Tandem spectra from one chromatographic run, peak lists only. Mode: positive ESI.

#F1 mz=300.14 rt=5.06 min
182.116 3
220.173 3
222.096 2
236.200 5
237.989 2
240.113 8
241.215 3
254.192 6
255.049 4
256.092 13
256.844 3
264.129 14
265.040 5
272.160 4
281.086 6
282.056 100
283.003 33
285.271 2
290.853 3

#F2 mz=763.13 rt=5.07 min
301.241 4
317.974 5
337.409 5
348.082 4
355.119 6
365.197 4
410.061 11
434.075 6
439.287 3
498.886 6
500.219 5
519.012 3
555.741 3
615.213 3
621.351 5
631.304 5
643.221 5
672.330 8
674.244 4
677.479 5
689.189 9
709.947 4
710.478 8
715.947 5
717.173 13
719.126 15
720.511 4
721.362 4
726.292 11
727.130 17
727.999 18
740.347 9
744.227 17
744.980 100
746.005 6
755.033 4

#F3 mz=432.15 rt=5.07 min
258.183 2
300.207 2
308.280 4
314.074 2
342.322 2
346.267 2
350.203 4
350.978 3
352.154 4
368.063 5
368.712 2
369.241 3
370.287 8
372.129 3
373.283 2
378.083 3
379.115 8
382.303 2
386.177 9
387.168 8
388.072 12
389.110 4
395.334 4
396.126 22
396.922 38
400.142 4
404.080 3
413.183 8
414.072 100
415.086 72
422.657 3
423.375 5

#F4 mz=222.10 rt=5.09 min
83.920 2
87.997 3
102.006 26
129.945 7
146.975 3
148.045 100
158.032 3
162.082 2
179.936 7
203.108 3
204.035 22

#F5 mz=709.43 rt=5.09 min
278.112 6
313.760 5
354.982 5
358.033 4
375.841 4
397.171 7
431.999 13
449.064 5
465.324 4
471.840 8
517.401 3
523.573 7
529.324 5
565.488 4
570.136 4
577.743 6
581.285 4
592.953 4
609.205 4
612.236 5
614.379 5
631.487 5
635.750 4
646.451 4
648.393 5
649.099 8
664.254 15
665.065 11
666.249 4
668.789 9
672.933 17
676.580 4
677.802 4
678.385 7
691.025 100
692.251 33

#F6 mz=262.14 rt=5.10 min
190.204 2
200.139 2
202.107 4
203.181 3
216.100 9
217.094 5
217.967 4
219.098 20
220.004 6
226.021 2
229.916 2
234.086 2
244.144 38
245.086 100

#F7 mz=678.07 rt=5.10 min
215.217 3
235.260 3
321.969 3
339.023 3
348.047 4
360.269 3
423.273 3
435.136 3
474.315 3
486.313 3
498.775 7
530.977 7
552.664 3
571.460 8
572.130 3
579.259 5
589.314 4
590.239 15
614.550 4
615.328 12
616.149 7
621.149 2
623.963 3
625.434 2
631.989 5
633.106 12
634.249 8
634.982 3
638.062 3
641.060 4
642.174 20
642.929 8
659.187 60
660.011 100
660.877 20
668.756 3

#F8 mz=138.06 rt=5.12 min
69.957 4
81.029 4
83.035 4
84.040 2
94.078 7
95.133 11
95.879 100
96.881 45
97.880 14
111.089 59
119.933 76
120.881 23
128.905 8

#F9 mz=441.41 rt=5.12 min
354.129 2
362.139 3
366.216 2
378.945 6
381.331 5
387.170 4
391.120 2
395.140 11
396.243 4
397.014 5
398.229 3
405.047 14
406.002 8
409.230 3
414.054 4
423.028 100
424.108 44
425.086 3

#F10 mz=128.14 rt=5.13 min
58.959 3
82.915 27
84.998 4
99.903 6
100.925 10
109.958 8
110.968 100

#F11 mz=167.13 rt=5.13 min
84.005 2
110.925 100
124.930 19
125.908 8
139.011 5
139.981 16
148.986 30
149.925 13

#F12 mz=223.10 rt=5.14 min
83.990 3
101.969 28
102.992 4
129.963 5
146.977 3
147.997 100
149.023 21
158.152 3
161.955 2
163.052 3
177.014 3
179.890 7
204.133 16
205.025 11

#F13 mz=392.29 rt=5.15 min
148.948 5
150.005 4
234.279 2
276.114 3
277.221 3
280.006 2
286.153 2
287.207 2
313.069 2
317.877 4
320.122 3
328.119 9
330.103 3
332.199 5
333.161 3
346.113 13
347.039 9
348.137 11
349.276 8
356.098 10
356.995 24
360.269 4
364.137 2
374.154 100
374.996 51
383.123 4

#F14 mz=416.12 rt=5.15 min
325.982 5
336.187 3
351.916 7
353.222 3
354.163 4
355.208 3
356.087 4
357.081 3
362.244 6
363.009 6
370.072 14
371.053 6
372.008 11
380.029 15
380.936 36
384.131 2
388.132 2
397.216 21
398.083 100
399.126 52
407.465 2

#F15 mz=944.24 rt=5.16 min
316.028 18
325.208 12
398.999 51
404.114 29
407.083 4
428.267 33
431.083 14
439.506 19
441.291 19
453.253 18
467.245 18
473.543 6
495.072 26
505.291 6
583.783 34
599.493 19
659.066 21
712.978 26
723.116 8
750.400 18
761.156 45
768.116 18
863.045 11
870.707 42
890.875 21
898.144 31
907.695 40
914.182 100
916.583 4
917.483 94
925.107 10
926.357 53

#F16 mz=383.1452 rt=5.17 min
319.383 3
321.083 8
323.223 2
328.964 3
337.183 8
338.204 2
339.209 11
347.083 13
365.059 100
366.094 20

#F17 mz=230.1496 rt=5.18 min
83.076 2
84.969 6
96.043 8
97.048 8
101.938 5
108.069 3
111.927 6
113.922 29
124.892 3
125.893 12
127.043 4
143.984 4
153.086 3
159.082 3
166.069 3
169.938 10
174.035 2
184.100 5
185.016 2
186.073 6
188.178 4
194.080 15
195.081 4
202.001 3
212.075 100
213.009 23

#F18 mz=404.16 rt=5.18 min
294.351 2
295.999 2
296.915 2
303.136 3
324.246 3
340.114 4
341.146 4
342.104 8
344.170 7
350.885 8
358.063 7
359.065 8
360.134 11
361.230 4
368.051 8
369.009 34
376.152 5
386.184 100
387.097 31

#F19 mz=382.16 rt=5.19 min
282.152 3
292.219 2
318.283 2
319.076 2
320.274 4
321.238 6
322.242 5
323.161 4
336.187 13
337.203 3
338.216 12
339.182 2
346.135 8
346.907 2
354.289 5
359.751 3
363.415 3
364.060 100
365.032 23
373.191 5

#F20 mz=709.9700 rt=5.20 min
314.101 4
369.416 5
372.176 8
412.034 5
431.296 8
441.166 5
442.149 3
461.003 4
531.315 5
561.129 14
563.343 6
602.030 3
612.391 12
619.483 5
620.262 5
628.149 4
630.129 11
633.338 12
639.185 4
647.467 9
648.057 17
656.347 4
657.292 9
664.917 4
665.678 14
666.243 11
667.044 9
673.437 6
674.182 14
675.010 5
678.493 4
691.021 50
691.576 20
692.129 100
692.884 5
701.482 12

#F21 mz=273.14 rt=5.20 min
128.882 3
148.984 2
173.064 2
176.184 4
181.985 3
183.163 5
185.195 3
188.113 2
189.168 5
192.956 2
196.189 2
197.124 3
200.252 2
200.814 5
207.156 4
211.206 8
213.110 13
214.026 7
215.236 4
217.142 3
225.069 3
226.093 3
227.084 26
228.016 15
229.200 12
229.953 3
231.096 8
236.908 9
237.990 3
240.147 5
241.117 8
245.101 24
245.940 7
255.023 100
255.982 31
264.057 6

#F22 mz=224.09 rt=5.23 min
74.874 3
83.912 5
101.985 32
102.977 10
129.981 5
130.934 2
131.954 3
147.967 71
148.994 42
149.947 100
163.017 4
164.021 6
178.060 3
180.984 2
181.918 7
205.017 14
206.066 32
207.041 2
224.089 15

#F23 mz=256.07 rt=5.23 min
76.092 3
83.963 12
101.972 79
102.984 17
103.950 3
147.990 4
149.098 3
150.016 70
161.981 3
162.987 3
164.025 5
168.209 2
170.134 3
171.139 3
176.927 3
179.968 12
180.937 12
181.991 100
194.131 4
196.199 9
196.913 2
209.165 3
210.129 11
211.025 3
212.072 10
213.107 4
213.928 6
219.165 4
220.094 5
222.063 8
223.108 6
227.132 3
228.001 4
237.057 25
238.078 61
238.989 8

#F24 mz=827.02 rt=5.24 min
287.239 9
289.219 13
329.231 8
344.402 18
367.083 10
406.133 12
416.967 17
445.326 14
512.213 12
527.085 12
533.293 15
602.409 10
620.614 12
626.755 36
642.102 10
646.676 8
666.117 12
691.902 21
698.138 8
712.185 13
731.995 18
740.086 10
747.007 38
764.176 18
765.260 10
767.449 16
773.133 16
773.921 18
781.017 30
784.468 20
785.404 14
791.027 56
808.125 44
808.640 14
809.245 100
810.197 17

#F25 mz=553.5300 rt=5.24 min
360.100 2
393.295 6
412.301 3
421.210 3
427.105 2
435.402 3
445.875 2
464.154 3
472.145 4
473.194 3
481.055 2
485.017 2
489.394 3
490.112 6
491.097 4
492.695 2
493.743 3
495.410 3
499.175 7
503.158 2
506.995 10
508.316 7
509.159 10
510.177 10
517.078 18
518.162 12
519.106 5
524.220 2
530.878 3
535.113 100
536.062 65
537.183 9
544.324 3
545.554 4

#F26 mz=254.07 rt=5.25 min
83.923 10
88.015 2
101.951 100
102.919 10
130.015 7
147.953 4
162.029 9
163.024 3
170.069 5
176.040 2
179.899 38
180.896 8
194.096 2
195.097 3
208.159 3
209.066 5
211.144 2
211.968 6
219.088 4
221.978 13
227.086 3
236.014 18
237.035 25
237.965 5

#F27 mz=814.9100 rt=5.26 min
335.148 9
358.262 10
387.396 10
388.947 8
422.199 7
433.244 9
454.264 7
484.242 8
500.258 6
521.032 8
532.365 6
594.266 12
597.160 9
616.634 13
617.378 11
640.334 11
640.891 21
652.167 8
653.412 9
685.239 8
725.006 8
742.303 12
749.923 9
751.978 10
752.596 10
761.031 21
762.338 7
769.046 17
769.952 28
778.853 12
780.058 10
783.841 7
785.898 8
796.080 80
797.058 100
805.143 11

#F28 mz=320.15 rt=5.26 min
216.034 2
230.201 3
234.242 3
240.103 4
246.150 4
256.229 2
258.113 8
259.170 2
260.167 5
262.177 3
273.981 7
274.948 3
276.077 10
277.188 2
278.148 3
284.043 9
284.791 5
292.193 3
302.124 100
303.020 18
311.190 2

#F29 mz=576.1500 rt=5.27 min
270.246 3
334.176 3
389.250 4
400.314 4
459.311 3
475.986 6
477.117 3
479.197 3
484.072 3
487.065 4
492.418 3
493.339 3
494.104 3
495.799 3
497.301 5
497.806 5
505.041 8
513.297 6
514.135 11
515.259 6
522.076 4
522.997 10
523.566 5
530.076 10
531.229 9
532.204 14
534.233 3
539.078 3
540.158 14
541.160 12
544.140 3
545.296 3
557.135 21
558.092 100
559.117 39
567.682 5

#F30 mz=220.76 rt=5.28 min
99.968 3
120.918 3
124.100 3
128.918 3
133.108 2
135.994 8
136.919 2
147.011 2
152.102 2
159.976 4
161.010 9
162.102 3
162.901 2
164.117 7
173.992 14
175.060 15
176.033 9
176.984 17
177.980 12
179.056 15
185.151 4
188.071 4
192.084 9
193.183 7
202.096 41
203.055 100
204.078 15
205.135 5
212.036 7

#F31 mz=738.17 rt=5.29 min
218.078 4
292.023 6
352.228 4
387.265 3
412.200 4
424.061 5
431.329 4
448.321 3
458.068 7
490.926 5
547.001 3
553.129 6
557.898 5
599.072 5
623.292 6
649.196 4
653.221 4
654.286 5
656.878 7
658.410 4
664.159 6
667.141 4
676.194 7
685.129 5
693.374 4
693.926 7
697.496 5
702.214 5
702.891 22
704.048 8
708.413 4
709.144 5
719.352 20
720.174 100
720.968 20
721.882 5

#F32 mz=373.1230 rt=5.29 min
201.129 2
212.084 2
239.279 2
242.298 3
286.194 3
287.034 2
293.188 3
299.243 2
300.118 2
301.071 3
309.118 6
310.250 4
311.177 5
312.258 4
313.102 3
313.808 3
319.137 6
327.053 11
327.911 8
329.219 6
330.025 3
337.040 16
337.986 3
340.964 3
343.245 2
345.294 2
354.148 20
354.964 100
356.026 33
364.893 3
366.974 2

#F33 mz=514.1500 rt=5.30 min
184.145 2
259.242 2
380.204 4
392.062 5
396.326 2
416.986 4
424.452 3
426.913 2
434.119 5
450.268 3
452.304 3
453.144 2
454.097 3
458.794 2
460.980 5
467.232 4
468.063 17
470.293 15
473.458 2
478.074 18
478.937 37
482.980 2
485.954 3
495.199 16
496.136 100
497.020 48
504.695 3
505.565 4

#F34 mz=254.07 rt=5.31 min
83.895 11
101.988 100
129.900 7
148.015 5
161.962 7
170.049 4
176.081 2
179.946 37
194.096 2
208.061 3
209.071 4
211.979 5
235.116 12
236.014 27
237.105 4

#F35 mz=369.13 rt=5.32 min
272.157 2
290.133 15
305.037 2
307.050 4
308.085 25
322.142 2
323.038 12
324.041 4
325.192 6
325.978 2
333.109 12
334.090 3
337.373 2
350.206 14
351.131 100
352.096 20

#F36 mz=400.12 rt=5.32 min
285.981 3
311.114 3
320.354 3
326.315 3
336.286 3
337.940 2
340.147 4
346.193 3
346.919 3
354.072 8
355.185 4
356.153 15
364.120 14
365.059 12
368.098 3
372.238 3
381.139 2
382.087 100
383.039 41

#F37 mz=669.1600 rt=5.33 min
274.214 3
298.150 4
304.962 3
340.977 3
346.871 2
348.911 3
411.324 6
457.054 4
459.289 7
465.169 3
467.259 5
489.003 5
491.935 4
528.506 4
536.598 6
544.922 4
554.922 3
557.532 3
566.681 4
582.228 8
588.085 5
597.081 8
608.079 5
609.364 4
622.969 4
624.231 3
624.969 5
625.554 4
633.092 23
633.958 9
637.610 8
642.807 4
650.125 11
651.003 100
652.055 24
660.263 7

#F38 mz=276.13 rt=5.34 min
174.016 4
175.992 2
176.937 2
181.826 3
187.228 2
190.136 2
199.120 3
201.979 4
203.111 3
205.018 2
210.197 2
212.198 5
214.264 8
216.015 10
217.108 9
218.063 6
230.081 17
230.990 12
232.144 13
233.145 7
233.948 3
239.953 7
240.861 8
244.129 7
245.733 6
247.995 10
249.167 5
257.168 4
258.156 100
259.011 29
261.103 2
267.236 6

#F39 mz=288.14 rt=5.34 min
136.182 2
137.945 4
151.074 7
168.087 48
226.123 4
228.079 4
234.084 19
242.121 5
243.017 3
244.081 8
252.062 34
253.116 2
260.109 3
270.085 100
270.936 19
279.190 3

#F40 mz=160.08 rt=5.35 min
98.038 13
114.059 3
115.895 5
131.989 3
142.015 100
143.035 2

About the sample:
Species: Spheciospongia vesparium
MS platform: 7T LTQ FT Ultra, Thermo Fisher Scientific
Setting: near-shore hard bottom reef
Method: reverse phase LC, positive ESI, FT-ICR
Treatment: exhalent seawater
Material: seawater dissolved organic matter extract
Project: MetaboLights MTBLS281 - GNPS Sponge exhalent seawater contains a unique chemical profile of dissolved organic matter
Tags: Coral reef sea water
Repository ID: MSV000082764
